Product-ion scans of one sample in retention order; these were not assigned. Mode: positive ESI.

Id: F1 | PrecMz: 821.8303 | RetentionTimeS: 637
131.084: 27
161.109: 47
207.141: 28
226.948: 76
243.085: 38
259.036: 26
272.166: 27
285.210: 39
333.253: 28
349.229: 35
359.254: 90
485.299: 27
517.270: 63
518.278: 43
522.312: 35
535.383: 34
545.317: 45
563.303: 27
661.477: 38
779.422: 27
818.569: 100
819.554: 80

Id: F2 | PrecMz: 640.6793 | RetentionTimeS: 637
149.094: 65
226.950: 100
230.036: 58
284.266: 77
284.820: 68
306.195: 58
361.302: 90
385.238: 78
390.253: 61
430.325: 61
467.394: 72
474.736: 62
573.317: 61
603.951: 59
623.968: 62
628.539: 59
637.159: 59
637.504: 72
637.883: 77
638.451: 90
638.531: 67
638.908: 93

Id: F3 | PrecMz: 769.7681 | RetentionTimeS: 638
226.952: 100
307.224: 16
335.257: 19
362.924: 25
430.908: 25
489.240: 30
491.259: 27
493.272: 42
494.277: 22
498.897: 65
500.906: 16
519.290: 52
520.299: 23
521.306: 18
522.299: 15
566.890: 37
634.876: 31
698.529: 15
702.853: 24
765.499: 21
766.514: 21
767.519: 16

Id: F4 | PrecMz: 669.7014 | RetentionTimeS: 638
158.961: 23
183.199: 24
226.948: 88
235.127: 25
237.894: 29
243.084: 21
263.116: 25
313.283: 23
354.896: 24
366.914: 22
430.918: 40
441.242: 35
442.246: 24
469.276: 100
470.278: 50
478.785: 21
498.899: 27
508.420: 34
518.298: 24
567.894: 27
617.499: 23
667.471: 39

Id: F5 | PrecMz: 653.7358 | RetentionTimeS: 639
200.953: 75
226.950: 100
247.088: 58
266.247: 58
268.965: 49
280.291: 52
319.143: 58
330.232: 89
357.909: 54
363.926: 52
377.331: 52
473.350: 55
494.562: 66
503.117: 55
531.362: 56
553.429: 49
569.013: 49
607.379: 58
611.436: 90
622.396: 65
632.547: 61
650.296: 61

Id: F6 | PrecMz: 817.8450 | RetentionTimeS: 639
101.023: 23
106.069: 22
226.947: 39
248.152: 23
341.208: 23
359.277: 23
410.050: 22
420.883: 24
469.190: 22
497.299: 48
519.290: 55
524.825: 23
535.284: 23
538.302: 33
543.289: 26
746.480: 69
747.481: 32
813.497: 25
814.553: 65
815.064: 62
815.518: 100
816.086: 43

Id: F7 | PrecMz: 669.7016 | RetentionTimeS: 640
142.936: 35
158.961: 27
211.206: 30
226.949: 100
285.245: 44
349.237: 26
362.922: 59
430.912: 45
432.910: 28
441.240: 84
442.253: 39
469.275: 68
469.924: 27
470.277: 40
499.314: 26
529.367: 35
627.499: 32
634.888: 38
640.964: 26
655.505: 26
667.425: 41
668.105: 32

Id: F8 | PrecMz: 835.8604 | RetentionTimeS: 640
158.962: 24
226.951: 87
341.681: 15
362.924: 23
430.912: 28
438.184: 15
493.272: 25
519.292: 18
569.330: 29
570.349: 15
634.888: 16
663.408: 17
702.875: 22
709.443: 19
710.452: 33
769.484: 42
770.484: 21
771.500: 100
772.503: 67
773.513: 27
833.543: 70
833.615: 19

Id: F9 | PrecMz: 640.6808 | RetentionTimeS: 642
101.074: 29
200.960: 24
226.949: 37
274.216: 24
304.149: 25
335.305: 26
336.223: 27
429.291: 27
438.151: 24
510.739: 25
564.458: 26
606.902: 25
607.882: 24
629.460: 33
630.459: 33
632.927: 25
633.666: 24
636.820: 24
637.502: 38
637.960: 31
638.467: 100
638.562: 25

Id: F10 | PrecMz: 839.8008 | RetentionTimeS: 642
226.951: 29
362.935: 7
430.913: 11
491.263: 9
493.275: 10
494.282: 7
498.892: 8
519.292: 7
533.260: 8
543.293: 21
566.902: 9
634.875: 10
702.867: 18
769.484: 6
770.481: 15
771.502: 100
772.508: 60
773.513: 27
774.575: 6
793.476: 7
836.614: 6
836.919: 6

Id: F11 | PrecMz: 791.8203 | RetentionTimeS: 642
183.137: 17
189.169: 19
226.951: 41
228.151: 19
233.144: 18
233.189: 21
262.230: 21
317.213: 19
354.272: 18
491.260: 37
493.283: 41
497.314: 100
498.316: 18
532.378: 20
535.286: 26
537.300: 18
538.289: 18
545.308: 22
662.462: 18
671.976: 17
721.492: 39
789.512: 37

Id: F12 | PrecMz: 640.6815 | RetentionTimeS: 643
159.002: 16
174.202: 16
236.207: 17
243.230: 18
243.741: 17
301.291: 18
370.360: 16
384.354: 19
437.984: 19
473.023: 19
511.123: 17
570.595: 22
576.516: 18
601.046: 19
601.739: 19
629.624: 25
630.131: 16
637.087: 17
638.130: 100
638.567: 34
638.637: 60
639.161: 18

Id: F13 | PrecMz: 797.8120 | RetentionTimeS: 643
227.011: 19
242.912: 8
252.939: 14
320.952: 7
336.346: 7
408.374: 7
431.044: 7
491.393: 13
492.393: 11
493.094: 7
493.401: 12
494.418: 7
517.400: 12
543.439: 11
545.445: 14
570.673: 8
573.591: 10
728.983: 10
733.681: 27
793.739: 9
794.759: 11
795.708: 100

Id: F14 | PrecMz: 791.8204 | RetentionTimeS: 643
227.007: 51
242.980: 27
295.013: 31
309.323: 33
312.133: 24
313.354: 62
321.235: 25
431.019: 34
491.384: 62
493.448: 27
497.433: 100
498.442: 60
516.028: 39
517.414: 37
535.428: 37
536.428: 32
537.429: 30
545.450: 69
546.455: 24
629.632: 50
630.657: 41
789.731: 50

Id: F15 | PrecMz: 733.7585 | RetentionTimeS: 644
71.085: 37
159.004: 45
197.241: 33
227.011: 93
228.010: 34
243.142: 31
271.296: 50
285.311: 31
311.374: 45
363.015: 75
423.377: 33
431.029: 45
455.379: 100
456.383: 43
494.684: 40
519.436: 45
535.403: 35
651.598: 39
663.642: 33
669.617: 43
670.514: 33
731.686: 42

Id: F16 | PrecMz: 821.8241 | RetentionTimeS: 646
67.964: 15
119.146: 13
243.051: 15
243.207: 18
272.038: 14
497.566: 19
517.546: 51
518.549: 25
519.563: 100
520.568: 42
521.566: 25
543.574: 58
544.577: 39
545.592: 44
548.607: 16
568.555: 14
789.921: 16
817.968: 20
818.978: 32
818.987: 31
819.454: 14
819.988: 58

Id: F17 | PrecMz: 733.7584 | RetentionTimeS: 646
61.896: 13
129.121: 11
145.123: 10
159.045: 19
165.179: 12
227.065: 28
243.211: 17
341.403: 12
374.451: 11
431.136: 16
455.493: 22
469.519: 100
470.518: 38
471.522: 15
494.824: 27
505.541: 54
506.539: 13
531.405: 12
617.593: 12
635.222: 13
695.701: 13
732.186: 12

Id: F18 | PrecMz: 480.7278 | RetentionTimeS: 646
138.127: 71
159.042: 58
184.982: 54
206.144: 46
214.267: 46
221.041: 53
227.071: 51
227.242: 47
244.075: 57
309.873: 59
380.077: 61
410.679: 46
438.257: 47
438.720: 47
441.524: 100
443.542: 47
464.750: 55
477.580: 55
478.778: 54

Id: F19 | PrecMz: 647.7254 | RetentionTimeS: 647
155.145: 39
157.172: 38
171.173: 38
178.146: 48
215.204: 35
227.070: 73
244.066: 46
273.735: 35
289.330: 39
295.090: 35
307.056: 52
363.115: 36
379.111: 41
382.171: 37
438.765: 38
447.127: 35
492.794: 38
505.601: 35
527.659: 36
566.777: 36
568.723: 100
611.741: 40

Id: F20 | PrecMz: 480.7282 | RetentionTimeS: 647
159.077: 64
206.147: 44
295.298: 46
350.856: 49
365.136: 61
366.967: 49
441.527: 100
465.982: 49
477.751: 50
478.661: 55

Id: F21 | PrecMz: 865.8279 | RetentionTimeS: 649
323.346: 3
497.542: 2
519.534: 29
520.534: 11
559.547: 3
797.891: 100
798.895: 46
799.895: 16
800.908: 6
819.878: 6
864.023: 2

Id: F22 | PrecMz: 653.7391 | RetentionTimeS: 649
151.179: 67
273.266: 60
280.006: 65
329.335: 62
335.416: 78
336.412: 67
343.273: 60
358.416: 72
379.075: 100
465.747: 62
469.832: 72
496.508: 77
533.857: 88
582.605: 62
583.737: 47
584.740: 62
589.283: 65
613.772: 58
619.882: 68
650.835: 63
651.735: 90
651.797: 60

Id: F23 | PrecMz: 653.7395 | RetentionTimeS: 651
227.996: 74
306.795: 56
335.330: 53
345.348: 64
346.195: 63
397.368: 66
398.388: 63
416.398: 77
445.947: 66
475.828: 58
555.972: 60
570.575: 100
571.569: 64
582.572: 81
605.495: 63
620.538: 76
634.707: 61
638.603: 44
650.560: 86
650.643: 68
651.585: 47

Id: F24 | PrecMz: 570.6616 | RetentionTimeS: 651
169.131: 100
179.122: 88
181.106: 82
221.179: 71
271.074: 78
289.296: 71
294.331: 90
380.861: 88
466.657: 84
529.217: 90
531.633: 73
568.433: 96
568.514: 80
568.862: 67

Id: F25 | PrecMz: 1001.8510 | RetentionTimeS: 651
158.996: 10
201.212: 6
299.141: 10
301.268: 8
519.403: 12
520.407: 12
559.403: 13
561.409: 10
564.405: 6
640.403: 5
797.682: 100
798.686: 35
799.697: 17
819.673: 15
820.666: 6
865.675: 6
955.673: 20
956.683: 5
997.964: 7
998.934: 8
999.829: 5
999.911: 6

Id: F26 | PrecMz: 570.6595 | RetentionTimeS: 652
142.977: 60
163.112: 49
184.949: 54
203.164: 50
214.211: 70
227.012: 100
228.008: 49
255.294: 48
257.294: 49
277.211: 49
290.213: 45
305.335: 61
306.279: 59
313.294: 46
329.368: 46
330.195: 48
338.419: 48
371.334: 60
532.667: 51
538.922: 46
540.976: 51
550.758: 50

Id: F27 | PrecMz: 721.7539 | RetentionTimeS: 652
84.880: 22
121.134: 27
165.129: 27
269.257: 27
284.299: 22
310.914: 23
333.331: 22
335.347: 23
431.018: 26
441.364: 23
467.382: 75
468.396: 46
480.663: 23
495.421: 91
497.425: 34
641.628: 29
654.675: 25
685.616: 36
717.993: 26
718.687: 23
719.007: 46
719.692: 100

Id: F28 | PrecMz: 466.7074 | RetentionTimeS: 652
131.039: 81
146.101: 79
146.193: 89
160.127: 67
219.153: 73
376.927: 77
391.256: 100
450.281: 77
463.900: 79
464.347: 89
464.436: 71

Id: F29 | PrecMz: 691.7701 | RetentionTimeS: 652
159.005: 67
199.145: 56
263.194: 62
271.152: 45
283.301: 48
311.348: 57
311.374: 49
332.913: 56
416.330: 49
416.976: 51
456.395: 48
469.426: 47
471.496: 51
569.475: 46
613.625: 51
624.672: 59
659.066: 49
688.680: 70
689.538: 54
689.692: 100
689.760: 52
689.956: 58

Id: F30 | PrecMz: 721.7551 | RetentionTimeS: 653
141.128: 10
183.202: 10
185.135: 10
243.059: 12
379.095: 9
407.439: 10
435.515: 10
441.474: 35
442.479: 11
467.504: 100
468.511: 22
495.550: 78
496.558: 24
497.554: 19
521.580: 18
653.834: 11
681.801: 10
685.833: 11
686.796: 10
701.898: 11
719.188: 18
719.858: 17

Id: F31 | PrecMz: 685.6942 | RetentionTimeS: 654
194.228: 17
229.070: 11
250.268: 13
363.111: 12
405.460: 15
410.442: 11
426.519: 11
429.484: 11
486.522: 13
529.577: 11
547.744: 14
555.583: 100
555.663: 12
556.590: 22
557.588: 34
572.811: 12
612.824: 11
644.804: 12
667.800: 15
675.149: 11
683.804: 29
683.884: 20

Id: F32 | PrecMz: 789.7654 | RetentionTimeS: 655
131.011: 4
159.052: 5
188.244: 4
336.317: 4
386.924: 5
441.472: 14
468.505: 5
497.568: 4
498.564: 6
512.566: 5
521.577: 9
536.556: 5
613.810: 12
651.167: 4
721.860: 100
722.866: 37
723.869: 15
724.877: 9
743.846: 5
786.923: 6
787.934: 5
788.002: 7

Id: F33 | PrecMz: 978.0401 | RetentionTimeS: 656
243.053: 41
295.089: 35
325.373: 35
363.115: 34
389.054: 32
458.468: 31
478.329: 32
647.723: 32
703.221: 37
745.869: 36
771.902: 100
772.909: 99
773.926: 44
775.971: 32
793.895: 53
797.931: 40
839.275: 48
840.262: 30
929.937: 34
930.945: 66
975.250: 34
976.154: 39

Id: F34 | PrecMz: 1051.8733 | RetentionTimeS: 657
159.044: 67
195.228: 81
227.068: 99
280.290: 73
352.704: 73
366.369: 75
431.135: 85
445.293: 62
445.532: 68
449.169: 60
454.472: 70
721.851: 100
723.850: 75
754.887: 59
772.922: 60
775.455: 60
797.934: 99
798.935: 81
852.195: 66
1048.199: 66
1050.018: 63
1050.211: 79

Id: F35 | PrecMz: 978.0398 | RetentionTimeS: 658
201.052: 30
227.069: 92
228.071: 26
241.191: 26
295.086: 22
295.315: 31
338.020: 24
363.112: 26
469.513: 22
522.871: 22
543.577: 21
547.766: 23
703.230: 28
747.881: 28
763.876: 26
771.260: 30
771.908: 100
772.914: 55
773.898: 41
779.984: 22
842.034: 21
930.374: 24

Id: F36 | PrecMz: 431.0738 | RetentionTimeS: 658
77.909: 10
146.192: 7
159.045: 31
184.983: 22
226.987: 8
227.068: 100
228.066: 10
229.076: 8
253.020: 10
283.274: 9
295.103: 7
363.112: 22
365.120: 9
395.281: 7
415.484: 10

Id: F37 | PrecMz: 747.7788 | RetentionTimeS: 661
161.054: 12
184.984: 13
203.152: 13
227.070: 12
426.853: 10
441.530: 10
458.094: 10
463.683: 11
469.520: 24
476.582: 14
494.827: 12
497.569: 29
541.011: 11
549.627: 19
565.771: 11
567.185: 16
659.790: 11
709.752: 34
710.754: 19
711.757: 25
745.880: 100
746.248: 13

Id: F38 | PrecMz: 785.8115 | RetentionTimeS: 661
195.220: 18
224.002: 16
227.065: 38
243.283: 16
253.271: 20
379.022: 15
495.555: 17
497.578: 19
506.139: 16
507.562: 42
508.549: 17
517.083: 16
519.564: 53
520.560: 16
521.576: 32
584.192: 23
687.864: 21
717.920: 17
721.859: 100
767.105: 17
772.937: 17
783.917: 17

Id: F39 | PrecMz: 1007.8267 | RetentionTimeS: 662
201.049: 49
227.068: 54
256.238: 55
280.288: 44
299.227: 42
327.391: 40
375.296: 52
431.137: 100
472.406: 49
497.182: 44
637.366: 44
667.563: 38
737.852: 38
755.478: 44
787.106: 38
797.940: 38
857.037: 42
887.083: 39
915.856: 45
1001.931: 41
1003.595: 39
1005.194: 40

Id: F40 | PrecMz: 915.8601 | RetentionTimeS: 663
201.137: 11
227.066: 33
259.211: 10
291.201: 10
317.285: 10
427.447: 22
427.490: 11
428.455: 13
451.057: 10
480.791: 11
497.570: 14
503.672: 16
543.571: 23
545.609: 12
625.550: 10
747.896: 18
847.975: 100
848.975: 56
849.982: 14
913.126: 12
914.053: 11
914.189: 14

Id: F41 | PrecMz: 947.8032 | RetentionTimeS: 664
109.135: 28
159.049: 23
227.069: 31
341.357: 25
438.744: 30
589.552: 24
622.609: 31
665.563: 23
667.564: 33
681.767: 43
699.775: 24
747.892: 100
748.888: 53
797.933: 30
798.957: 31
811.990: 38
860.995: 29
944.000: 49
944.148: 24
945.007: 29
945.181: 29
945.995: 46

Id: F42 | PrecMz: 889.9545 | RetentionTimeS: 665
227.068: 51
363.116: 100
390.323: 21
494.822: 24
495.821: 26
522.863: 21
591.578: 22
609.589: 21
721.870: 28
799.793: 22
886.133: 34
887.140: 56
888.024: 40

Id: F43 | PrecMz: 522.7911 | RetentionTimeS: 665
145.061: 27
159.051: 22
184.985: 52
205.068: 24
239.236: 26
271.307: 22
289.072: 30
367.352: 25
388.335: 26
403.387: 27
431.136: 24
448.887: 22
478.710: 25
481.587: 30
490.710: 27
507.846: 29
508.733: 100
517.173: 26
519.216: 31
520.446: 25
520.646: 23
520.857: 71

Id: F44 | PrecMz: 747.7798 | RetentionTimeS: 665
97.082: 21
145.121: 18
185.149: 20
201.055: 32
203.152: 35
227.068: 58
264.281: 24
423.434: 22
467.514: 21
469.523: 24
470.522: 25
489.510: 19
493.534: 100
494.547: 21
495.543: 63
496.547: 52
498.561: 31
508.840: 21
521.585: 32
709.746: 48
745.873: 44
746.226: 23

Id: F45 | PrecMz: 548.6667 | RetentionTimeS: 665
139.127: 74
236.256: 54
243.047: 58
251.254: 83
253.011: 71
261.245: 81
368.853: 63
402.484: 66
405.000: 66
482.679: 63
504.796: 69
505.731: 54
532.748: 60
540.098: 68
545.649: 60
545.845: 58
546.663: 54
546.736: 100
546.971: 88

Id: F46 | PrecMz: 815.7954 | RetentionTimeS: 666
159.046: 20
227.067: 19
363.114: 9
493.526: 10
495.549: 13
497.562: 9
519.565: 12
522.892: 8
530.250: 10
541.204: 8
587.772: 8
617.840: 8
745.889: 10
747.891: 100
748.891: 50
750.882: 9
769.903: 11
812.984: 13
813.115: 8
813.920: 9
813.971: 28
814.086: 8

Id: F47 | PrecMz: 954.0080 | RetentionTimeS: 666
159.044: 49
227.068: 51
271.112: 53
278.348: 35
330.249: 35
363.110: 35
482.990: 36
538.753: 41
550.556: 37
677.598: 52
747.890: 81
748.902: 57
749.988: 34
797.931: 51
798.926: 51
801.263: 33
811.946: 34
890.087: 100
950.185: 44
950.967: 36
951.070: 33
952.075: 33

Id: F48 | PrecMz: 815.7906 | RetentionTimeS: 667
217.031: 3
227.072: 4
243.049: 3
253.007: 3
299.222: 3
363.120: 3
469.524: 10
470.526: 5
519.562: 14
520.560: 4
559.572: 3
588.763: 4
682.767: 4
747.891: 100
748.892: 57
749.901: 14
769.879: 8
770.882: 4
811.972: 4
812.981: 3
813.949: 4
813.990: 5

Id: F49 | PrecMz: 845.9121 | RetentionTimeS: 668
493.429: 38
543.568: 61
544.585: 46
545.593: 58
778.944: 42
842.987: 74
843.092: 60
844.037: 58
845.923: 100

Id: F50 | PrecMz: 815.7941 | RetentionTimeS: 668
299.219: 3
469.521: 18
470.520: 3
509.526: 2
519.560: 7
559.577: 3
747.890: 100
748.037: 2
748.896: 43
749.896: 14
750.900: 3
769.885: 5
770.886: 2
813.983: 3

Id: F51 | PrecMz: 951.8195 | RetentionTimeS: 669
159.049: 13
183.223: 9
227.071: 12
233.288: 10
273.322: 9
470.528: 10
517.522: 11
559.570: 10
621.588: 10
622.613: 11
646.683: 10
677.574: 13
707.673: 9
747.885: 100
748.896: 43
769.888: 20
837.905: 10
905.925: 10
912.002: 10
950.072: 13
950.085: 16
950.132: 17

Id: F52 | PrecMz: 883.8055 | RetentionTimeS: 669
181.218: 8
464.491: 7
470.522: 14
519.570: 13
520.577: 13
537.436: 7
548.542: 10
549.524: 11
563.775: 6
591.563: 7
592.570: 8
608.641: 8
609.590: 11
727.897: 8
747.889: 100
748.119: 7
748.892: 57
749.899: 15
750.907: 9
837.891: 8
882.058: 8
882.119: 6

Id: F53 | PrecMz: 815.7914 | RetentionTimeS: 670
116.108: 4
132.123: 4
259.209: 4
260.220: 4
300.234: 5
306.125: 5
447.511: 4
469.522: 18
470.523: 6
516.086: 4
519.555: 9
564.750: 6
587.770: 6
747.891: 100
748.891: 73
749.771: 5
749.897: 19
753.876: 5
769.890: 5
770.892: 5
771.879: 5
813.959: 6

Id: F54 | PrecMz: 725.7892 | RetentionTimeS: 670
145.125: 14
147.192: 17
167.193: 14
201.238: 14
285.348: 14
387.447: 17
405.467: 25
479.549: 30
497.572: 17
498.581: 16
545.739: 79
546.740: 16
547.742: 22
563.758: 100
564.763: 42
565.760: 19
647.824: 15
671.834: 17
672.839: 16
707.874: 58
708.875: 27
709.874: 14

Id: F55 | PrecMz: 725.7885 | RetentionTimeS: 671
95.133: 33
237.285: 21
263.240: 21
269.330: 23
315.387: 20
405.466: 29
461.538: 22
480.545: 21
498.571: 33
545.738: 66
546.744: 58
563.759: 100
564.759: 82
629.810: 21
671.838: 21
685.796: 39
686.805: 26
707.881: 29
708.887: 45
709.884: 29
722.858: 28
723.863: 23

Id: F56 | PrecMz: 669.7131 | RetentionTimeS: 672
111.148: 51
137.174: 36
243.801: 47
289.288: 44
355.377: 34
506.962: 33
531.088: 35
603.409: 37
635.713: 39
640.580: 41
666.087: 40
667.327: 100
667.822: 27
668.071: 55

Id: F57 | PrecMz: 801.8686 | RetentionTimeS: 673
798.938: 100
799.947: 100

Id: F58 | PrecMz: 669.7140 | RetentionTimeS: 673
111.140: 87
131.141: 87
181.216: 76
207.220: 98
264.294: 82
272.327: 98
277.288: 87
299.358: 87
301.878: 87
351.389: 93
451.916: 95
521.509: 73
608.795: 73
630.730: 96
636.718: 73
655.788: 73
658.063: 95
658.814: 71
666.831: 100
667.340: 95
667.844: 85
668.053: 73

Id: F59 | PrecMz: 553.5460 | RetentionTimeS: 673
336.197: 8
385.360: 7
390.205: 6
391.480: 6
441.443: 13
442.452: 14
492.807: 7
497.480: 7
497.537: 100
497.604: 6
498.542: 83
499.541: 10
500.558: 6
504.814: 6
516.544: 6
533.766: 7
534.771: 7
539.585: 8
550.687: 7
550.837: 7
550.917: 38
551.924: 23

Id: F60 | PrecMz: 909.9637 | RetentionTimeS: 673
159.039: 21
159.057: 28
227.065: 22
281.208: 21
302.863: 20
307.345: 24
405.408: 31
427.420: 29
469.520: 21
536.580: 22
581.517: 23
635.609: 22
635.769: 21
747.886: 51
771.233: 25
773.922: 100
774.931: 39
810.898: 22
840.823: 22
907.315: 24
907.990: 38
908.102: 32

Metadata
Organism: Cyanobacteria
Instrument: maXis
Study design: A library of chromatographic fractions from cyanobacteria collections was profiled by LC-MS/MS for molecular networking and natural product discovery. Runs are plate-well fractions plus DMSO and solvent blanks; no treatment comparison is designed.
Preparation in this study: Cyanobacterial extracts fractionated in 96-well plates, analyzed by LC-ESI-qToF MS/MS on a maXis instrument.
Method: LC-ESI-qToF MS/MS, maXis
Title: Cyanobacteria
Accession: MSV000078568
